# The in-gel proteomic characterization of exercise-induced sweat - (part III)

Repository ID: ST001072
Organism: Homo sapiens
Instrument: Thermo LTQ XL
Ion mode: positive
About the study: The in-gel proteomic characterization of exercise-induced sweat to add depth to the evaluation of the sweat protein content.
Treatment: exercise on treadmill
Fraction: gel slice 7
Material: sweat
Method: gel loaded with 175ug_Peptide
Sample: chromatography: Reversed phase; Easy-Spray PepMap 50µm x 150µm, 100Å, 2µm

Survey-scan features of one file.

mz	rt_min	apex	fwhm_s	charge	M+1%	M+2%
1884.116	54.46	5.3e3	23	-	-	-
992.525	54.46	5.0e3	31	-	-	-
1685.501	54.46	4.4e3	31	-	-	-
1538.736	54.52	6.3e3	67	-	-	-
1578.759	54.52	6.2e3	26	-	-	-
437.214	54.52	5.4e3	66	-	-	-
1593.318	54.52	4.5e3	31	-	-	-
1543.103	54.52	4.5e3	45	-	-	-
1690.009	54.56	1.1e4	17	-	-	-
1701.810	54.56	5.5e3	20	-	-	-
1696.810	54.56	5.2e3	31	-	-	-
1533.644	54.56	4.2e3	25	-	-	-
1698.607	54.59	1.1e4	20	-	-	-
1689.306	54.59	1.0e4	17	1	92	-
1696.204	54.59	8.6e3	33	-	-	-
1688.408	54.59	7.4e3	47	1	116	-
1535.821	54.59	6.9e3	21	-	-	-
1691.806	54.59	6.8e3	48	-	-	-
1786.978	54.59	6.0e3	28	-	-	-
1700.311	54.59	5.8e3	19	-	-	-
1706.500	54.59	4.2e3	31	-	-	-
1537.733	54.65	1.1e4	30	-	-	-
1689.509	54.65	1.1e4	60	-	-	-
1697.704	54.65	4.6e3	22	-	-	-
1695.310	54.67	1.0e4	22	-	-	-
1583.089	54.67	9.8e3	15	-	-	-
1703.803	54.67	7.7e3	18	-	-	-
1578.316	54.67	6.5e3	27	-	-	-
1697.407	54.73	1.0e4	41	-	-	-
1706.014	54.73	7.8e3	35	-	-	-
1696.507	54.73	5.7e3	41	-	-	-
1584.540	54.73	5.6e3	15	-	-	-
1584.874	54.73	5.6e3	27	-	-	-
1702.309	54.73	4.3e3	25	-	-	-
1590.314	54.73	3.3e3	32	-	-	-
1688.106	54.75	1.0e4	27	-	-	-
1695.413	54.75	7.9e3	20	-	-	-
1584.424	54.75	7.9e3	17	-	-	-
1575.314	54.75	6.3e3	56	-	-	-
1556.192	54.75	4.4e3	21	-	-	-
1639.535	54.75	4.1e3	18	-	-	-
657.236	54.75	3.6e3	38	-	-	-
1693.206	54.77	1.0e4	89	-	-	-
1689.007	54.77	9.8e3	70	-	-	-
1586.430	54.77	7.9e3	58	-	-	-
1699.012	54.77	7.7e3	39	-	-	-
1687.903	54.77	5.7e3	48	-	-	-
1571.084	54.77	4.9e3	20	-	-	-
1693.411	54.81	8.5e3	38	-	-	-
1698.509	54.81	7.6e3	55	-	-	-
1115.784	54.81	7.5e3	22	-	-	-
1582.423	54.81	5.8e3	34	-	-	-
1698.211	54.81	5.8e3	22	-	-	-
1879.006	54.81	5.3e3	27	-	-	-
1691.709	54.84	1.1e4	38	-	-	-
1693.708	54.84	9.9e3	66	1	114	-
1581.648	54.84	9.6e3	32	-	-	-
1539.102	54.84	7.5e3	71	-	-	-
1695.106	54.84	7.5e3	58	-	-	-
1581.876	54.84	7.1e3	44	-	-	-
1540.464	54.84	6.5e3	82	-	-	-
413.266	54.84	4.8e3	35	-	-	-
1585.092	54.84	4.0e3	32	-	-	-
1539.732	54.92	5.0e3	24	-	-	-
1580.649	54.92	4.9e3	28	-	-	-
1690.209	54.96	1.1e4	35	-	-	-
1695.909	54.96	9.2e3	37	-	-	-
1687.104	54.96	7.1e3	27	-	-	-
1535.916	54.96	7.0e3	41	-	-	-
1537.917	54.96	6.8e3	34	-	-	-
1688.800	54.96	6.2e3	33	-	-	-
1542.009	54.96	5.3e3	38	-	-	-
1590.096	54.96	5.1e3	31	1	66	-
758.415	54.96	4.1e3	56	-	-	-
1691.808	55.04	1.1e4	62	-	-	-
1697.509	55.04	8.8e3	23	-	-	-
1688.207	55.04	8.5e3	68	-	-	-
1686.404	55.04	7.3e3	107	-	-	-
1542.281	55.04	5.0e3	28	-	-	-
1695.508	55.10	9.3e3	26	-	-	-
1582.095	55.10	9.1e3	32	-	-	-
1693.907	55.10	7.7e3	19	-	-	-
1537.371	55.10	7.0e3	38	-	-	-
1537.555	55.10	6.5e3	44	-	-	-
1583.208	55.10	5.8e3	26	-	-	-
1589.878	55.10	4.7e3	44	-	-	-
1529.834	55.10	4.7e3	30	-	-	-
1700.907	55.21	7.8e3	17	-	-	-
1698.908	55.21	6.7e3	28	-	-	-
1588.984	55.21	5.5e3	37	-	-	-
1583.984	55.21	5.3e3	43	-	-	-
1587.763	55.21	5.0e3	17	-	-	-
1585.428	55.24	6.0e3	33	-	-	-
1543.456	55.24	5.6e3	23	-	-	-
1708.099	55.24	3.9e3	22	-	-	-
1693.808	55.28	1.0e4	51	-	-	-
1686.304	55.28	8.5e3	33	-	-	-
1538.006	55.28	7.0e3	48	-	-	-
1699.202	55.28	7.0e3	17	-	-	-
1581.765	55.28	5.5e3	28	-	-	-
